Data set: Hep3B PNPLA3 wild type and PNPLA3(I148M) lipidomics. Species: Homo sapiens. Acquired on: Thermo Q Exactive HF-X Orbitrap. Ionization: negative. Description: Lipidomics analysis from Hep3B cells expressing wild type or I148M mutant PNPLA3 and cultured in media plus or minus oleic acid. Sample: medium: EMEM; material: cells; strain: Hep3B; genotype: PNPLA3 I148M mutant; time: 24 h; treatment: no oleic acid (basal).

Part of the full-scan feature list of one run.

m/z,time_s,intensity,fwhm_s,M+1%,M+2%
316.9476,52,9.3e5,5,6,-
241.9941,52,5.1e5,5,-,-
384.9352,52,4.4e5,5,-,-
328.9794,53,6.3e5,7,13,10
244.9079,54,4.3e5,9,10,88
429.0799,57,7.9e5,6,28,3
411.1600,58,4.8e5,10,27,5
305.1182,58,7.9e5,9,21,3
285.0768,60,4.9e5,8,19,-
265.1478,69,1.3e6,6,13,5
242.0819,73,6.6e5,8,14,1
265.1478,79,1.2e6,6,13,5
311.1686,79,5.4e5,9,20,5
309.1741,91,4.2e5,6,15,-
555.2725,96,4.5e5,7,31,6
512.2991,104,4.8e5,8,23,5
293.1792,108,4.3e5,6,17,4
538.3148,112,7.7e5,11,32,6
450.2624,113,4.1e5,8,24,3
500.2782,115,7.0e5,7,26,4
509.2882,132,1.0e6,8,29,6
540.3305,154,1.9e7,9,28,6
480.3094,154,2.3e6,9,25,6
452.2780,157,1.2e7,7,24,4
573.3899,163,1.3e7,11,29,7
572.3838,164,8.0e5,10,-,-
506.3248,164,4.7e5,11,29,-
566.3461,164,4.6e6,12,30,6
513.3687,164,1.1e6,10,32,-
485.3375,166,6.2e6,6,23,4
248.9601,166,2.6e6,27,-,-
484.3313,166,4.1e5,7,-,-
478.2937,167,7.0e6,8,26,4
554.3462,193,5.3e5,11,29,7
568.3618,239,1.6e7,12,31,7
508.3405,240,1.7e6,11,31,5
480.3094,243,1.5e7,8,26,5
248.9602,243,3.8e6,33,5,-
212.9787,243,3.9e5,31,-,-
594.3776,244,5.8e5,11,37,10
226.9781,244,5.5e5,51,5,-
506.3250,249,8.1e5,8,29,-
725.6416,318,6.5e5,17,-,-
384.9352,320,5.6e5,23,8,-
794.6324,324,4.8e5,23,-,-
226.9781,325,5.2e5,31,-,-
860.5903,326,4.6e5,19,-,-
248.9602,327,4.8e6,25,5,1
281.2485,327,1.4e6,11,17,-
745.6103,328,1.9e6,18,52,-
813.5977,329,3.3e6,24,52,16
762.6004,329,7.1e5,25,53,14
793.6290,330,8.8e5,24,-,-
859.5875,330,8.0e5,18,-,-
465.3041,357,1.7e6,7,30,4
508.3407,366,4.0e5,7,29,6
813.5978,372,1.1e6,27,52,14
492.3459,405,7.6e5,8,29,-
793.6291,427,8.5e5,11,53,14
813.5978,428,2.9e6,10,53,13
384.9352,428,5.1e5,11,9,-
745.6105,429,1.2e6,76,48,15
859.5877,429,8.9e5,10,63,22
762.6005,429,6.3e5,49,52,-
725.6417,429,3.9e5,12,58,-
865.5028,450,5.0e6,7,57,18
562.3877,456,7.3e5,7,33,7
791.4873,456,1.5e6,6,50,15
536.3721,465,6.4e5,8,33,8
817.5031,475,5.1e5,23,55,16
867.5184,498,5.1e5,7,56,19
855.5031,504,9.1e5,5,58,16
381.3374,504,5.7e5,6,27,3
797.5171,511,7.5e5,14,-,-
796.5137,513,1.6e6,14,-,-
446.3763,517,7.2e5,8,31,6
708.4607,518,7.5e5,7,39,11
822.5291,523,2.8e6,20,49,-
793.5028,525,3.2e6,7,49,16
226.9781,526,6.9e5,132,-,-
1167.7001,527,4.9e5,6,58,27
734.4765,528,5.8e6,7,46,13
1066.6526,528,4.0e5,6,56,19
248.9602,529,4.8e6,68,-,-
855.5029,529,3.0e6,5,47,14
769.5713,529,1.3e6,17,49,15
701.5841,532,4.7e5,18,-,-
719.4875,534,1.2e6,11,43,11
819.5185,536,1.6e7,12,50,15
793.6289,536,1.3e6,18,52,17
887.5058,536,5.2e5,12,51,15
813.5978,537,3.6e6,18,51,15
881.5187,537,3.4e6,8,53,15
719.5348,538,6.8e6,11,44,10
659.5125,538,4.9e5,9,44,10
780.4825,540,9.9e5,8,51,11
745.5032,546,3.6e6,13,47,16
769.5713,546,7.7e5,40,50,11
869.5186,547,7.8e5,6,43,13
790.4853,550,5.2e5,13,53,-
722.4981,551,1.7e7,14,41,10
1151.7052,551,9.9e5,5,68,24
662.4766,551,5.9e5,12,43,12
745.5503,552,1.4e7,11,47,12
685.5277,552,9.0e5,12,-,-
845.5338,552,4.6e5,9,60,17
795.5196,552,4.5e5,12,-,-
813.5376,553,4.8e5,10,47,13
734.4766,555,4.2e6,7,46,12
848.5447,558,2.7e6,14,51,17
778.5144,558,8.6e5,6,52,22
821.5339,558,5.2e5,12,-,-
810.5306,559,4.8e5,10,46,15
688.4901,560,6.6e5,28,-,-
816.5012,561,6.9e5,18,44,-
748.5137,562,2.1e7,20,45,12
760.4922,565,1.2e7,7,47,13
881.5185,565,7.2e6,5,53,16
797.5344,567,4.8e5,11,-,-
836.5452,567,4.3e5,12,45,22
798.5294,570,4.5e6,12,52,15
907.5342,570,4.1e6,9,55,17
660.4610,570,1.8e6,8,35,-
774.5293,576,1.7e7,22,47,12
806.4980,576,8.8e6,7,65,21
710.4769,577,3.3e6,7,43,10
564.4032,577,1.3e6,7,38,5
842.5165,577,5.4e5,19,53,15
874.5608,578,4.2e5,13,-,-
824.5450,579,6.3e6,14,51,15
771.5184,579,1.5e6,30,56,20
833.5182,580,5.9e6,10,43,12
686.4767,580,5.1e6,7,42,-
832.5138,582,4.3e6,10,-,-
1084.6634,585,4.3e5,7,55,-
857.5187,586,4.0e7,6,49,14
925.5065,586,9.3e5,6,48,16
1271.7470,587,1.2e6,8,77,34
736.4924,588,1.6e7,8,46,12
231.9313,588,5.2e5,18,-,-
804.4803,588,4.2e5,7,49,-
733.5503,589,6.4e6,12,47,10
759.5190,589,9.8e5,13,46,15
673.5280,589,4.8e5,12,40,-
1768.0762,589,4.7e5,7,97,-
883.5345,590,5.5e7,10,53,16
725.6417,590,1.0e6,14,-,-
821.5342,590,1.0e6,12,56,19
762.6000,590,4.3e5,17,42,-
797.5347,590,4.1e5,22,-,-
951.5217,592,1.4e6,10,55,20
762.5055,595,1.2e6,7,45,-
800.5451,596,5.8e6,48,51,14
909.5501,596,1.2e6,10,62,17
732.4826,598,7.6e6,20,44,11
782.4981,598,7.5e6,8,46,12
786.5050,598,4.5e5,17,-,-
719.4873,599,2.1e6,10,44,-
248.9601,600,2.9e6,12,5,-
859.5346,600,1.9e6,11,-,-
712.4926,601,5.1e6,8,43,12
736.5175,601,3.2e6,10,43,11
745.5034,603,1.4e6,11,43,-
808.5139,604,4.6e6,9,47,14
860.5379,604,9.1e5,10,-,-
892.5324,606,1.1e6,12,51,15
824.5454,607,3.8e7,12,51,14
758.4983,608,3.2e6,12,44,12
1068.6688,610,3.9e6,8,61,23
762.5320,611,5.5e6,10,45,18
850.5606,613,1.1e7,14,52,16
721.5032,613,8.9e5,7,-,-
871.5340,614,4.7e5,10,41,11
736.4926,616,3.6e7,8,46,12
784.5135,616,8.5e5,12,45,-
828.5635,617,2.1e6,7,40,10
804.4798,617,9.7e5,8,44,-
821.5336,617,8.2e5,7,53,-
847.5491,619,6.1e5,7,58,21
812.5458,620,8.9e5,13,53,-
674.4770,620,3.9e5,10,48,-
788.5457,621,3.4e6,26,-,-
771.5189,621,4.2e5,11,47,-
747.5187,621,8.3e6,12,-,-
859.5344,621,5.8e6,6,48,14
830.4942,621,1.1e6,9,55,-
762.5071,623,4.3e7,10,48,13
719.5867,624,6.8e5,13,44,30
844.5955,624,3.9e5,12,-,-
797.6028,625,8.6e6,15,51,14
729.6156,625,8.6e6,14,49,13
746.6099,625,1.8e6,17,45,11
847.5342,625,8.0e5,10,-,-
820.5136,625,8.0e5,9,49,26
726.6443,625,5.9e5,35,-,-
883.5344,626,7.0e6,7,55,-
554.4787,626,1.9e6,8,34,7
622.4664,627,1.9e6,8,41,11
724.4928,628,7.5e5,8,45,12
843.5926,628,6.4e5,13,-,-
700.4926,629,1.5e6,8,48,15
838.5611,629,1.1e6,17,54,-
739.5108,629,1.0e6,14,-,-
713.4962,629,8.3e5,9,-,-
760.5581,629,5.9e5,8,41,-
906.6164,629,4.1e5,9,56,22
773.5341,630,2.1e7,15,55,-
885.5492,630,6.5e6,10,47,15
789.5490,630,1.6e6,25,-,-
710.6501,630,1.1e6,16,25,-
909.5507,630,1.0e6,10,51,17
753.5430,630,7.0e5,10,46,14
841.5215,630,5.4e5,11,62,19
383.3530,630,5.2e5,8,28,-
762.5327,632,9.1e5,7,-,-
709.6468,633,2.2e6,15,-,-
777.6339,633,2.1e6,13,56,14
871.5346,635,3.5e6,6,51,14
750.5057,635,3.3e6,7,51,13
784.5137,635,3.2e6,9,49,15
897.5501,635,1.4e6,7,58,17
746.4981,635,1.1e6,11,-,-
747.5665,637,9.5e7,10,47,12
687.5437,637,5.7e6,10,49,10
815.5550,637,2.6e6,10,46,11
1450.1329,637,1.9e6,7,74,41
808.5121,637,1.8e6,9,50,-
740.5472,639,1.6e7,7,40,11
797.6028,639,5.5e6,11,-,-
810.5286,639,1.2e6,10,49,-
799.6105,639,7.0e5,10,17,-
1443.1112,639,4.9e5,5,67,28
877.5239,639,4.1e5,10,55,-
648.4822,640,2.5e6,10,39,8
814.5601,640,1.1e6,10,-,-
739.5424,640,9.6e5,7,-,-
1553.1260,641,4.5e5,7,89,43
580.4946,642,4.0e6,9,36,9
918.5484,643,6.0e5,7,54,22
850.5607,644,2.4e7,9,53,18
777.6336,645,8.5e5,6,52,14
1556.0878,645,5.0e5,7,84,49
876.5763,646,4.9e6,12,58,20
782.6381,646,4.6e6,11,49,13
709.6470,646,9.4e5,12,56,-
729.6157,647,5.5e6,17,52,14
745.6106,647,2.2e6,11,-,-
659.5136,647,1.9e6,5,41,9
818.5174,647,1.1e6,11,54,-
505.3508,647,3.9e5,7,35,-
773.5343,648,4.0e6,8,-,-
738.5086,648,2.3e6,7,40,-
365.3423,648,7.2e5,5,28,-
750.5297,649,5.1e7,13,43,12
799.5498,649,5.8e6,7,-,-
248.9601,649,3.0e6,9,-,-
726.5084,649,2.0e6,6,49,14
690.5080,649,1.8e6,11,-,-
1456.0578,649,1.1e6,8,89,36
712.4927,649,1.0e6,8,-,-
733.5028,649,5.6e5,7,35,-
563.2282,649,5.3e5,6,27,-
759.5192,649,4.4e5,6,62,-
761.5324,649,4.2e5,7,-,-
560.2282,649,4.2e5,5,-,-
557.2288,649,3.9e5,5,-,-
744.5639,651,7.1e6,5,47,12
698.5578,651,8.6e5,4,55,10
762.5083,652,9.0e7,10,49,14
753.5385,652,1.3e6,14,-,-
830.4953,652,1.1e6,9,57,-
691.5120,652,6.3e5,14,-,-
812.5507,653,1.7e6,5,48,-
1468.0377,653,1.0e6,7,91,52
1526.0206,654,6.4e5,4,84,49
859.5347,655,1.1e6,8,56,-
1494.0535,656,2.4e6,7,87,45
912.5677,656,4.6e5,15,-,-
838.5603,656,4.6e5,7,53,-
773.5816,657,2.7e6,9,55,16
1482.0741,657,1.1e6,10,97,53
782.8896,657,6.3e5,14,-,-
766.5180,657,5.5e5,11,-,-
1552.0402,657,4.4e5,5,68,-
885.5503,658,2.1e6,10,-,-
770.2762,658,6.3e5,8,-,-
906.5034,658,4.7e5,10,-,-
776.5452,659,2.1e8,16,48,13
716.5209,659,6.0e6,26,42,11
1508.0899,659,5.2e6,9,98,49
844.5325,659,2.8e6,20,44,16
662.4772,659,8.3e5,7,36,-
214.4908,659,4.7e5,12,-,-
788.5236,660,5.9e7,10,52,15
1520.0689,660,2.0e6,9,101,60
776.6289,660,1.5e6,16,48,-
886.5531,660,1.2e6,10,38,-
776.1501,660,7.5e5,15,159,-
856.5131,660,5.9e5,9,53,-
776.6531,660,5.3e5,14,-,-
1535.1092,661,1.8e6,13,48,21
776.6118,661,1.1e6,17,-,-
1546.0833,661,4.2e5,9,113,-
909.5492,663,5.8e6,6,50,20
1534.1053,664,1.9e6,13,-,-
873.5501,665,4.7e5,18,57,-
826.5607,665,7.6e7,10,49,15
805.5694,665,2.0e6,11,-,-
1608.1201,665,6.1e5,8,93,70
802.6479,665,4.6e5,8,-,-
1558.1057,666,2.2e6,10,102,64
1584.1209,666,1.2e6,11,91,-
894.5476,666,9.3e5,12,59,-
826.4686,667,5.6e5,10,-,-
1420.0384,670,6.9e5,7,87,35
756.4786,670,4.0e5,7,-,-
688.4925,672,3.1e7,8,41,10
852.5761,673,2.3e7,14,56,15
861.5498,673,1.2e7,10,49,15
860.5451,673,7.2e5,10,-,-
787.5502,673,7.1e5,11,-,-
1446.0532,673,7.0e5,11,82,42
1593.0946,673,4.0e5,9,78,-
920.5648,673,3.9e5,12,-,-
1566.0732,674,4.1e5,6,109,63
834.5294,675,2.7e7,9,57,17
749.5814,676,3.2e6,10,46,13
856.5112,676,3.9e5,9,-,-
714.5084,677,4.0e7,10,46,-
840.5522,677,7.7e5,6,50,-
782.4962,677,5.6e5,9,46,-
1574.0382,677,4.8e5,5,74,42
1470.0531,678,1.2e6,9,82,65
1454.0231,678,8.4e5,6,79,38
636.4822,678,7.0e5,7,33,-
738.1454,678,4.0e5,6,-,-
1546.0826,678,3.9e5,10,90,-
738.5085,679,1.3e8,8,48,12
568.4944,679,1.8e6,7,46,-
806.4960,679,1.3e6,8,48,17
1478.0223,679,1.1e6,5,103,83
899.5658,679,5.2e5,10,60,-
1496.0687,680,1.6e6,9,96,50
1504.0379,680,1.5e6,5,89,45
760.5138,681,1.2e7,24,46,-
802.5607,682,6.7e7,18,47,14
721.5032,682,3.7e6,6,33,9
913.5728,682,7.3e5,5,-,-
768.5366,682,5.8e5,10,-,-
1625.0636,682,4.7e5,6,110,-
1617.0940,683,4.1e5,6,106,50
758.4012,683,4.1e5,8,-,-
885.5502,684,2.0e8,6,53,17
231.9313,684,2.5e6,7,-,-
1522.0843,684,1.6e6,11,92,53
953.5369,684,1.3e6,7,57,22
1772.1047,684,1.0e6,5,105,72
214.4887,684,6.8e5,9,-,-
893.2790,684,5.5e5,6,-,-
877.9215,684,5.1e5,7,-,-
764.5239,685,1.3e8,10,49,13
1651.0796,685,2.4e6,6,122,63
1643.1112,685,1.4e6,7,98,51
1530.0534,685,1.3e6,9,102,53
764.1297,685,4.4e5,10,167,-
1669.1249,685,4.0e5,7,110,-
1634.0754,685,3.9e5,3,88,-
885.6318,685,9.9e5,7,-,-
1548.0992,685,7.4e5,10,72,40
747.5188,686,2.3e7,8,43,11
832.5111,686,1.8e6,10,49,-
764.5896,686,6.3e5,5,-,-
764.9018,686,4.5e5,6,-,-
870.5479,687,9.1e5,29,-,-
786.5294,688,3.3e6,14,49,-
911.5658,689,3.3e6,13,58,-
790.5381,690,9.6e6,9,49,15
871.5520,690,5.2e5,21,28,-
773.5343,693,1.9e6,16,49,-
714.5084,693,3.2e7,9,44,12
761.5782,693,1.1e6,12,42,13
782.4957,693,8.7e5,10,45,11
1499.0878,694,4.1e5,11,41,20
814.5596,695,4.2e5,15,-,-
810.5294,698,2.4e7,9,50,14
808.5113,698,1.1e6,10,53,-
740.5242,699,4.8e7,10,46,13
746.5136,701,2.8e6,7,-,-
836.5445,702,9.2e6,10,51,16
840.5770,702,7.2e5,12,44,-
726.5085,703,4.4e5,8,44,-
764.5473,704,7.7e6,10,45,12
772.5293,705,1.0e6,10,-,-
797.5356,705,7.0e5,8,-,-
737.5832,706,9.5e5,10,-,-
797.6047,706,3.7e7,12,46,13
865.5918,707,9.9e5,13,65,-
873.5499,707,9.7e5,7,50,-
796.5986,708,2.4e6,12,-,-
752.5239,708,2.0e6,10,48,14
